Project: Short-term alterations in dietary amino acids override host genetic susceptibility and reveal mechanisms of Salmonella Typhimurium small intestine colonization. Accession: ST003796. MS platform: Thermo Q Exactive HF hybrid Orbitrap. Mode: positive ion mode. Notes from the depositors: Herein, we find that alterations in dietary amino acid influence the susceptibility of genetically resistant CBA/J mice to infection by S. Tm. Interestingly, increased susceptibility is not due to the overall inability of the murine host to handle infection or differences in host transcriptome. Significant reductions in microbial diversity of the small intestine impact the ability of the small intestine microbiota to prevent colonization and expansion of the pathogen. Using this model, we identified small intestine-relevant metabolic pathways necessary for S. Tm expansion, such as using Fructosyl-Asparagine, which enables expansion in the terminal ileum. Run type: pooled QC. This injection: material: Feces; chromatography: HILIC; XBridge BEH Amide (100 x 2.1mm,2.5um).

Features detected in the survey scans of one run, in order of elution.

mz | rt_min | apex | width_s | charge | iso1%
74.096 | 0.01 | 3.3e6 | 1 | - | -
74.096 | 0.05 | 3.6e6 | 3 | - | -
107.967 | 0.06 | 4.1e5 | 3 | - | -
74.096 | 0.08 | 3.4e6 | 1 | - | -
74.096 | 0.11 | 3.6e6 | 2 | - | -
74.096 | 0.14 | 3.6e6 | 4 | - | -
107.967 | 0.14 | 4.2e5 | 6 | - | -
74.096 | 0.14 | 3.6e6 | 1 | - | -
74.096 | 0.18 | 3.5e6 | 2 | - | -
107.967 | 0.19 | 4.3e5 | 1 | - | -
74.096 | 0.21 | 3.6e6 | 2 | - | -
92.037 | 0.22 | 6.2e5 | 1 | - | -
107.967 | 0.23 | 4.3e5 | 4 | - | -
92.037 | 0.25 | 6.7e5 | 3 | - | -
74.096 | 0.26 | 3.6e6 | 3 | - | -
92.037 | 0.28 | 6.0e5 | 1 | - | -
74.096 | 0.29 | 3.6e6 | 1 | - | -
92.037 | 0.29 | 6.4e5 | 3 | - | -
74.096 | 0.30 | 3.5e6 | 2 | - | -
92.037 | 0.31 | 6.8e5 | 3 | - | -
107.967 | 0.32 | 4.2e5 | 2 | - | -
74.096 | 0.33 | 3.4e6 | 1 | - | -
74.096 | 0.37 | 3.6e6 | 3 | - | -
92.037 | 0.37 | 6.2e5 | 1 | - | -
107.967 | 0.39 | 4.3e5 | 5 | - | -
74.096 | 0.41 | 3.5e6 | 1 | - | -
92.037 | 0.43 | 6.6e5 | 6 | - | -
107.967 | 0.45 | 4.2e5 | 2 | - | -
92.037 | 0.47 | 6.3e5 | 1 | - | -
74.096 | 0.48 | 3.5e6 | 2 | - | -
92.037 | 0.48 | 6.3e5 | 4 | - | -
74.096 | 0.52 | 3.4e6 | 1 | - | -
74.096 | 0.54 | 3.3e6 | 1 | - | -
74.096 | 0.55 | 3.5e6 | 3 | - | -
74.096 | 0.60 | 3.5e6 | 3 | - | -
74.096 | 0.62 | 3.5e6 | 3 | - | -
102.128 | 0.62 | 5.3e5 | 6 | - | -
102.128 | 0.69 | 5.4e5 | 4 | - | -
74.096 | 0.69 | 3.5e6 | 3 | - | -
92.037 | 0.70 | 6.9e5 | 9 | - | -
74.096 | 0.74 | 3.5e6 | 3 | - | -
107.967 | 0.74 | 4.2e5 | 4 | - | -
74.096 | 0.77 | 3.5e6 | 2 | - | -
74.096 | 0.79 | 3.6e6 | 4 | - | -
102.128 | 0.79 | 5.4e5 | 22 | - | -
107.967 | 0.79 | 4.4e5 | 8 | - | -
92.037 | 0.84 | 6.4e5 | 5 | - | -
74.096 | 0.85 | 3.4e6 | 1 | - | -
74.096 | 0.86 | 3.6e6 | 1 | - | -
74.096 | 0.87 | 3.4e6 | 1 | - | -
107.967 | 0.90 | 4.2e5 | 1 | - | -
92.037 | 0.90 | 6.1e5 | 1 | - | -
74.096 | 0.92 | 3.5e6 | 1 | - | -
74.096 | 0.93 | 3.4e6 | 1 | - | -
107.967 | 0.94 | 4.4e5 | 4 | - | -
74.096 | 0.95 | 3.4e6 | 1 | - | -
74.096 | 0.96 | 3.5e6 | 2 | - | -
74.096 | 0.98 | 3.3e6 | 1 | - | -
107.967 | 1.00 | 4.2e5 | 3 | - | -
74.096 | 1.01 | 3.4e6 | 2 | - | -
74.096 | 1.03 | 3.5e6 | 1 | - | -
92.037 | 1.06 | 6.5e5 | 6 | - | -
74.096 | 1.06 | 3.5e6 | 1 | - | -
74.096 | 1.06 | 3.3e6 | 1 | - | -
74.096 | 1.09 | 3.4e6 | 3 | - | -
74.096 | 1.12 | 3.5e6 | 2 | - | -
74.096 | 1.13 | 3.5e6 | 2 | - | -
74.096 | 1.14 | 3.4e6 | 1 | - | -
74.096 | 1.21 | 3.5e6 | 22 | - | -
223.064 | 1.21 | 2.1e6 | 1 | - | -
604.384 | 1.21 | 9.4e5 | 4 | - | -
406.138 | 1.23 | 1.2e6 | 4 | - | -
406.243 | 1.23 | 8.5e5 | 9 | 1 | 26
508.189 | 1.23 | 7.1e5 | 3 | 1 | 37
167.056 | 1.23 | 5.7e5 | 4 | - | -
279.159 | 1.23 | 5.5e5 | 4 | - | -
556.155 | 1.23 | 5.2e5 | 4 | - | -
654.332 | 1.23 | 4.3e5 | 4 | 1 | 39
223.064 | 1.23 | 3.8e6 | 4 | 1 | 6
149.045 | 1.23 | 1.4e6 | 4 | - | -
445.120 | 1.23 | 1.3e6 | 4 | 1 | 30
403.233 | 1.23 | 1.1e6 | 4 | 1 | 22
298.082 | 1.23 | 7.4e5 | 4 | - | -
224.063 | 1.23 | 5.5e5 | 4 | - | -
190.071 | 1.23 | 4.2e5 | 4 | - | -
526.286 | 1.24 | 1.2e6 | 5 | 1 | 28
281.051 | 1.24 | 8.8e5 | 4 | - | -
149.023 | 1.24 | 5.5e5 | 4 | - | -
399.250 | 1.24 | 5.5e5 | 4 | - | -
464.285 | 1.24 | 4.8e5 | 8 | - | -
482.137 | 1.24 | 4.2e5 | 4 | - | -
390.248 | 1.25 | 5.3e5 | 7 | - | -
447.099 | 1.25 | 5.3e5 | 4 | 1 | 29
149.060 | 1.25 | 5.0e5 | 4 | - | -
453.252 | 1.25 | 8.5e5 | 5 | - | -
363.221 | 1.25 | 7.1e5 | 5 | - | -
476.285 | 1.25 | 6.3e5 | 7 | - | -
505.087 | 1.25 | 5.7e5 | 4 | - | -
248.059 | 1.25 | 4.7e5 | 5 | - | -
490.265 | 1.25 | 4.7e5 | 6 | - | -
227.201 | 1.25 | 4.2e5 | 5 | - | -
436.254 | 1.26 | 2.7e6 | 6 | 1 | 22
269.081 | 1.26 | 7.6e5 | 4 | - | -
550.322 | 1.26 | 5.4e5 | 7 | - | -
584.328 | 1.26 | 4.8e5 | 5 | - | -
271.060 | 1.26 | 2.4e6 | 4 | 1 | 18
355.070 | 1.26 | 1.3e6 | 5 | - | -
420.259 | 1.26 | 1.2e6 | 6 | - | -
304.175 | 1.26 | 1.1e6 | 5 | - | -
632.153 | 1.26 | 1.0e6 | 4 | 1 | 50
372.100 | 1.26 | 1.0e6 | 5 | - | -
706.172 | 1.26 | 8.6e5 | 4 | 1 | 62
478.265 | 1.26 | 6.1e5 | 8 | - | -
566.317 | 1.26 | 5.8e5 | 7 | - | -
248.149 | 1.26 | 5.2e5 | 5 | - | -
316.175 | 1.26 | 4.6e5 | 7 | - | -
510.291 | 1.27 | 1.2e6 | 6 | 1 | 26
558.135 | 1.27 | 1.1e6 | 4 | 1 | 44
434.238 | 1.27 | 1.0e6 | 7 | 1 | 25
492.280 | 1.27 | 9.5e5 | 7 | 1 | 27
418.243 | 1.27 | 8.9e5 | 6 | 1 | 22
205.144 | 1.27 | 7.6e5 | 4 | - | -
373.098 | 1.27 | 7.4e5 | 4 | - | -
537.150 | 1.27 | 6.8e5 | 4 | 1 | 38
330.264 | 1.27 | 5.9e5 | 5 | - | -
450.233 | 1.27 | 5.9e5 | 7 | - | -
630.174 | 1.27 | 5.6e5 | 4 | - | -
462.270 | 1.27 | 4.8e5 | 8 | - | -
494.296 | 1.27 | 8.8e5 | 6 | 1 | 27
431.068 | 1.27 | 8.4e5 | 4 | 1 | 27
564.302 | 1.27 | 5.1e5 | 6 | - | -
364.196 | 1.27 | 1.2e6 | 5 | - | -
346.222 | 1.27 | 8.7e5 | 6 | - | -
350.217 | 1.27 | 7.0e5 | 6 | - | -
780.191 | 1.27 | 5.0e5 | 5 | 1 | 75
322.186 | 1.28 | 3.1e6 | 5 | 1 | 14
508.275 | 1.28 | 9.2e5 | 6 | - | -
432.238 | 1.28 | 8.4e5 | 5 | - | -
484.116 | 1.28 | 8.2e5 | 4 | - | -
288.180 | 1.28 | 8.2e5 | 5 | - | -
464.249 | 1.28 | 8.0e5 | 7 | - | -
87.044 | 1.28 | 6.4e5 | 4 | - | -
470.260 | 1.28 | 6.1e5 | 5 | - | -
404.228 | 1.28 | 5.5e5 | 8 | - | -
420.223 | 1.28 | 5.4e5 | 9 | - | -
302.196 | 1.28 | 5.2e5 | 7 | - | -
458.348 | 1.28 | 4.5e5 | 4 | - | -
536.307 | 1.28 | 4.4e5 | 7 | - | -
306.300 | 1.28 | 3.1e6 | 4 | 1 | 19
289.274 | 1.28 | 2.8e6 | 4 | 1 | 18
111.080 | 1.28 | 1.5e6 | 7 | - | -
113.060 | 1.28 | 1.1e6 | 7 | - | -
448.254 | 1.28 | 1.1e6 | 6 | 1 | 25
337.235 | 1.28 | 1.1e6 | 4 | - | -
195.138 | 1.28 | 6.2e5 | 7 | - | -
432.259 | 1.28 | 5.7e5 | 7 | - | -
179.107 | 1.28 | 5.4e5 | 10 | - | -
253.180 | 1.28 | 4.4e5 | 5 | - | -
295.190 | 1.28 | 4.3e5 | 5 | - | -
272.186 | 1.28 | 4.3e5 | 5 | - | -
387.180 | 1.29 | 2.0e6 | 4 | 1 | 25
466.265 | 1.29 | 1.8e6 | 5 | - | -
95.086 | 1.29 | 1.4e6 | 7 | - | -
396.223 | 1.29 | 1.4e6 | 5 | 1 | 17
295.227 | 1.29 | 1.0e6 | 6 | 1 | 18
522.291 | 1.29 | 7.5e5 | 6 | - | -
158.154 | 1.29 | 6.6e5 | 4 | - | -
359.290 | 1.29 | 6.2e5 | 4 | - | -
374.217 | 1.29 | 6.1e5 | 7 | - | -
438.379 | 1.29 | 5.9e5 | 4 | - | -
438.233 | 1.29 | 5.9e5 | 6 | - | -
208.170 | 1.29 | 5.6e5 | 4 | - | -
502.374 | 1.29 | 5.3e5 | 4 | - | -
360.202 | 1.29 | 5.2e5 | 8 | - | -
538.286 | 1.29 | 4.9e5 | 5 | - | -
311.185 | 1.29 | 4.4e5 | 6 | - | -
704.193 | 1.29 | 4.3e5 | 4 | 1 | 61
404.207 | 1.29 | 2.9e6 | 4 | 1 | 26
380.228 | 1.29 | 2.4e6 | 6 | 1 | 18
482.260 | 1.29 | 1.5e6 | 5 | 1 | 24
350.326 | 1.29 | 1.2e6 | 4 | 1 | 21
209.154 | 1.29 | 1.1e6 | 5 | - | -
357.049 | 1.29 | 9.1e5 | 4 | - | -
376.197 | 1.29 | 8.2e5 | 7 | - | -
367.284 | 1.29 | 8.2e5 | 5 | 1 | 29
390.212 | 1.29 | 7.8e5 | 8 | 1 | 25
506.296 | 1.29 | 5.9e5 | 7 | - | -
431.384 | 1.29 | 5.8e5 | 4 | - | -
568.333 | 1.29 | 4.9e5 | 6 | - | -
135.117 | 1.29 | 4.8e5 | 5 | - | -
244.154 | 1.29 | 4.2e5 | 4 | - | -
424.363 | 1.29 | 4.1e5 | 4 | - | -
213.149 | 1.29 | 4.1e5 | 5 | - | -
332.279 | 1.30 | 1.5e6 | 4 | - | -
306.191 | 1.30 | 1.4e6 | 5 | 1 | 15
99.044 | 1.30 | 1.2e6 | 8 | - | -
410.238 | 1.30 | 7.7e5 | 12 | - | -
141.091 | 1.30 | 6.4e5 | 12 | - | -
354.337 | 1.30 | 5.1e5 | 4 | - | -
318.191 | 1.30 | 3.5e6 | 5 | 1 | 16
392.228 | 1.30 | 2.9e6 | 5 | 1 | 20
97.065 | 1.30 | 2.3e6 | 10 | - | -
454.265 | 1.30 | 1.4e6 | 5 | - | -
198.185 | 1.30 | 1.3e6 | 4 | - | -
261.221 | 1.30 | 7.9e5 | 4 | - | -
255.159 | 1.30 | 7.7e5 | 5 | - | -
121.101 | 1.30 | 7.1e5 | 10 | - | -
123.117 | 1.30 | 6.6e5 | 5 | - | -
155.107 | 1.30 | 6.4e5 | 11 | - | -
277.216 | 1.30 | 5.2e5 | 7 | - | -
237.149 | 1.30 | 4.6e5 | 7 | - | -
293.211 | 1.30 | 4.6e5 | 8 | - | -
125.096 | 1.30 | 4.5e5 | 7 | - | -
313.237 | 1.30 | 4.5e5 | 7 | - | -
556.296 | 1.30 | 4.3e5 | 6 | - | -
123.080 | 1.30 | 2.1e6 | 12 | 1 | 10
540.302 | 1.30 | 6.1e5 | 6 | 1 | 28
171.102 | 1.30 | 5.8e5 | 7 | - | -
332.207 | 1.30 | 5.6e5 | 9 | - | -
546.400 | 1.30 | 5.2e5 | 5 | - | -
590.426 | 1.30 | 5.2e5 | 4 | - | -
394.353 | 1.30 | 5.2e5 | 4 | - | -
139.075 | 1.30 | 5.0e5 | 12 | - | -
482.405 | 1.30 | 4.9e5 | 5 | 1 | 32
191.143 | 1.30 | 4.8e5 | 4 | - | -
394.243 | 1.30 | 4.7e5 | 9 | - | -
526.431 | 1.30 | 4.6e5 | 4 | - | -
356.279 | 1.30 | 4.6e5 | 5 | - | -
157.086 | 1.30 | 4.6e5 | 8 | - | -
93.070 | 1.30 | 4.4e5 | 6 | - | -
91.055 | 1.30 | 4.3e5 | 8 | - | -
239.128 | 1.30 | 4.3e5 | 6 | - | -
290.196 | 1.30 | 4.3e5 | 6 | - | -
434.275 | 1.30 | 4.2e5 | 8 | - | -
468.389 | 1.30 | 4.1e5 | 4 | - | -
283.154 | 1.30 | 4.1e5 | 9 | - | -
139.112 | 1.30 | 4.1e5 | 11 | - | -
410.221 | 1.31 | 1.9e6 | 5 | - | -
348.202 | 1.31 | 1.2e6 | 7 | 1 | 20
360.311 | 1.31 | 9.6e5 | 5 | - | -
137.096 | 1.31 | 7.2e5 | 9 | - | -
181.122 | 1.31 | 6.2e5 | 9 | - | -
271.154 | 1.31 | 5.3e5 | 7 | - | -
422.238 | 1.31 | 7.4e5 | 10 | - | -
153.091 | 1.31 | 6.7e5 | 8 | - | -
332.170 | 1.31 | 4.7e5 | 8 | - | -
524.307 | 1.31 | 4.5e5 | 7 | - | -
364.233 | 1.32 | 1.1e6 | 9 | - | -
528.301 | 1.32 | 5.2e5 | 5 | - | -
213.112 | 1.32 | 5.1e5 | 6 | - | -
285.076 | 1.32 | 3.2e6 | 4 | 1 | 19
488.276 | 1.32 | 2.3e6 | 4 | 1 | 32
450.270 | 1.32 | 1.2e6 | 6 | 1 | 21
376.233 | 1.32 | 9.7e5 | 8 | 1 | 25
609.365 | 1.32 | 7.6e5 | 4 | - | -
438.270 | 1.32 | 6.2e5 | 7 | - | -
599.286 | 1.32 | 6.1e5 | 5 | 1 | 41
167.107 | 1.32 | 5.7e5 | 8 | - | -
293.196 | 1.32 | 5.3e5 | 4 | - | -
350.181 | 1.32 | 5.3e5 | 9 | - | -
394.207 | 1.32 | 4.9e5 | 9 | - | -
570.458 | 1.32 | 4.4e5 | 4 | - | -
512.307 | 1.32 | 4.3e5 | 5 | - | -
274.165 | 1.33 | 1.1e6 | 4 | 1 | 17
607.349 | 1.33 | 1.1e6 | 4 | 1 | 36
211.133 | 1.33 | 9.1e5 | 8 | - | -
352.020 | 1.33 | 8.0e5 | 4 | - | -
320.207 | 1.33 | 8.0e5 | 7 | - | -
346.186 | 1.33 | 4.4e5 | 8 | - | -
496.275 | 1.33 | 4.3e5 | 7 | - | -
535.270 | 1.33 | 7.4e5 | 4 | - | -
101.060 | 1.33 | 6.8e5 | 11 | - | -
246.170 | 1.33 | 4.7e5 | 6 | - | -
368.043 | 1.33 | 4.1e5 | 5 | - | -
214.180 | 1.34 | 6.6e5 | 4 | - | -
349.273 | 1.34 | 4.9e5 | 4 | - | -
197.117 | 1.34 | 4.3e5 | 9 | - | -
453.368 | 1.34 | 4.1e5 | 4 | 1 | 37
272.149 | 1.34 | 5.5e5 | 5 | - | -
272.222 | 1.34 | 4.7e5 | 4 | - | -
109.065 | 1.34 | 4.5e5 | 12 | - | -
109.101 | 1.35 | 1.5e6 | 7 | 1 | 11
320.170 | 1.35 | 6.1e5 | 8 | - | -
585.271 | 1.35 | 7.3e5 | 6 | - | -
564.269 | 1.36 | 5.4e5 | 5 | - | -
260.149 | 1.36 | 1.0e6 | 5 | - | -
255.123 | 1.36 | 6.8e5 | 4 | - | -
204.123 | 1.36 | 5.2e5 | 5 | - | -
165.091 | 1.36 | 4.8e5 | 12 | - | -
266.172 | 1.37 | 6.2e5 | 4 | - | -
366.212 | 1.37 | 4.6e5 | 8 | - | -
591.318 | 1.37 | 4.2e5 | 7 | - | -
115.075 | 1.37 | 1.1e6 | 11 | - | -
352.196 | 1.37 | 8.6e5 | 6 | 1 | 17
326.378 | 1.37 | 2.0e6 | 4 | 1 | 26
563.265 | 1.37 | 1.4e6 | 6 | - | -
215.128 | 1.37 | 4.6e5 | 11 | - | -
171.149 | 1.38 | 1.3e6 | 4 | - | -
597.365 | 1.38 | 7.6e5 | 5 | 1 | 48
384.295 | 1.38 | 4.7e5 | 4 | 1 | 23
163.133 | 1.38 | 4.1e5 | 4 | - | -
278.160 | 1.38 | 2.5e6 | 4 | - | -
391.284 | 1.38 | 5.0e5 | 6 | - | -
151.097 | 1.39 | 1.7e6 | 4 | 1 | 8
332.331 | 1.39 | 1.6e6 | 4 | - | -
180.102 | 1.39 | 9.5e5 | 5 | 1 | 12
252.217 | 1.39 | 8.6e5 | 4 | - | -
340.357 | 1.39 | 7.8e5 | 4 | 1 | 25
133.086 | 1.39 | 6.3e5 | 4 | - | -
289.248 | 1.39 | 4.4e5 | 4 | - | -
169.086 | 1.39 | 1.8e6 | 8 | 1 | 10
292.175 | 1.39 | 6.7e5 | 6 | - | -
617.331 | 1.39 | 6.0e5 | 4 | 1 | 38
89.060 | 1.39 | 5.5e5 | 4 | - | -
324.201 | 1.40 | 7.4e5 | 6 | - | -
348.274 | 1.40 | 5.5e5 | 4 | - | -
145.122 | 1.40 | 4.8e5 | 4 | - | -
336.201 | 1.40 | 2.4e6 | 5 | 1 | 19
333.263 | 1.40 | 2.3e6 | 4 | 1 | 20
216.196 | 1.40 | 6.9e5 | 4 | - | -
333.334 | 1.40 | 4.2e5 | 4 | - | -
304.300 | 1.41 | 2.9e6 | 3 | 1 | 23
212.164 | 1.41 | 1.6e6 | 4 | 1 | 13
309.227 | 1.41 | 1.6e6 | 4 | 1 | 18
227.128 | 1.41 | 8.3e5 | 6 | 1 | 15
326.254 | 1.41 | 6.0e5 | 4 | 1 | 16
245.138 | 1.41 | 4.7e5 | 5 | - | -
199.169 | 1.41 | 4.6e5 | 8 | - | -
183.102 | 1.41 | 1.8e6 | 5 | 1 | 12
230.175 | 1.41 | 1.2e6 | 4 | 1 | 16
338.341 | 1.41 | 9.5e5 | 6 | - | -
262.165 | 1.41 | 8.4e5 | 9 | 1 | 19
218.139 | 1.41 | 5.3e5 | 6 | - | -
346.310 | 1.41 | 4.8e5 | 4 | 1 | 28
172.133 | 1.41 | 4.8e5 | 6 | - | -
201.112 | 1.42 | 4.2e5 | 5 | - | -
342.373 | 1.43 | 8.8e5 | 4 | 1 | 27
235.169 | 1.44 | 4.2e5 | 5 | - | -
216.159 | 1.44 | 7.8e5 | 4 | 1 | 15
702.213 | 1.44 | 3.5e6 | 6 | 1 | 60
198.149 | 1.44 | 1.4e6 | 4 | 1 | 11
361.314 | 1.44 | 9.6e5 | 3 | 1 | 23
655.276 | 1.44 | 4.9e5 | 5 | 1 | 42
390.336 | 1.44 | 4.6e5 | 4 | - | -
946.528 | 1.44 | 4.4e5 | 4 | 1 | 51
411.191 | 1.45 | 8.8e5 | 4 | 1 | 21
273.167 | 1.45 | 4.7e5 | 3 | - | -
301.212 | 1.45 | 7.5e5 | 4 | 1 | 17
318.279 | 1.46 | 2.4e6 | 3 | 1 | 22
348.326 | 1.46 | 7.7e5 | 4 | 1 | 23
256.154 | 1.46 | 3.2e6 | 5 | 1 | 13
134.060 | 1.46 | 8.4e5 | 4 | 1 | 8
303.170 | 1.46 | 5.3e5 | 4 | - | -
295.211 | 1.46 | 4.2e5 | 4 | - | -
362.305 | 1.47 | 1.2e6 | 8 | 1 | 27
230.248 | 1.48 | 7.2e5 | 3 | 1 | 17
328.321 | 1.48 | 4.4e5 | 3 | - | -
392.210 | 1.48 | 9.6e5 | 5 | 1 | 22
184.133 | 1.48 | 5.1e5 | 4 | - | -
111.117 | 1.49 | 1.7e6 | 3 | 1 | 11
695.307 | 1.49 | 6.4e5 | 4 | - | -
214.253 | 1.49 | 4.5e5 | 3 | - | -
395.229 | 1.49 | 7.9e5 | 5 | - | -
496.363 | 1.49 | 6.7e5 | 6 | - | -
321.298 | 1.49 | 4.7e5 | 4 | - | -
320.295 | 1.51 | 2.3e6 | 3 | - | -
237.170 | 1.51 | 1.7e6 | 3 | 1 | 13
181.026 | 1.51 | 6.1e5 | 3 | - | -
430.389 | 1.51 | 4.4e5 | 3 | 1 | 31
402.358 | 1.51 | 4.1e5 | 3 | - | -
264.054 | 1.51 | 3.3e6 | 3 | - | -
475.123 | 1.51 | 4.3e5 | 4 | - | -
193.144 | 1.52 | 8.9e5 | 3 | - | -
309.206 | 1.52 | 6.8e5 | 4 | - | -
334.274 | 1.52 | 2.6e6 | 5 | 1 | 24
429.373 | 1.52 | 6.2e5 | 3 | - | -
170.118 | 1.53 | 1.2e6 | 4 | - | -
468.263 | 1.53 | 9.9e5 | 3 | - | -
165.091 | 1.53 | 7.4e5 | 4 | - | -
401.341 | 1.53 | 7.3e5 | 3 | - | -
466.316 | 1.53 | 5.6e5 | 4 | - | -
532.330 | 1.53 | 5.5e5 | 4 | - | -
348.289 | 1.53 | 5.4e5 | 3 | - | -
291.195 | 1.53 | 5.0e5 | 3 | - | -
613.414 | 1.53 | 4.7e5 | 4 | - | -
373.274 | 1.53 | 4.5e5 | 3 | - | -
346.168 | 1.53 | 4.3e5 | 4 | - | -
544.294 | 1.53 | 4.1e5 | 5 | - | -
498.379 | 1.53 | 1.8e6 | 4 | 1 | 28
459.128 | 1.53 | 1.2e6 | 4 | 1 | 33
430.316 | 1.53 | 1.0e6 | 4 | - | -
362.253 | 1.53 | 7.3e5 | 4 | - | -
223.154 | 1.53 | 6.7e5 | 4 | - | -
480.308 | 1.53 | 5.3e5 | 4 | - | -
285.206 | 1.53 | 5.2e5 | 3 | - | -
336.290 | 1.53 | 4.4e5 | 3 | - | -
372.347 | 1.54 | 3.6e6 | 4 | 1 | 26
548.325 | 1.54 | 3.5e6 | 3 | 1 | 28
568.340 | 1.54 | 2.6e6 | 4 | 1 | 36
534.346 | 1.54 | 2.6e6 | 4 | 1 | 35
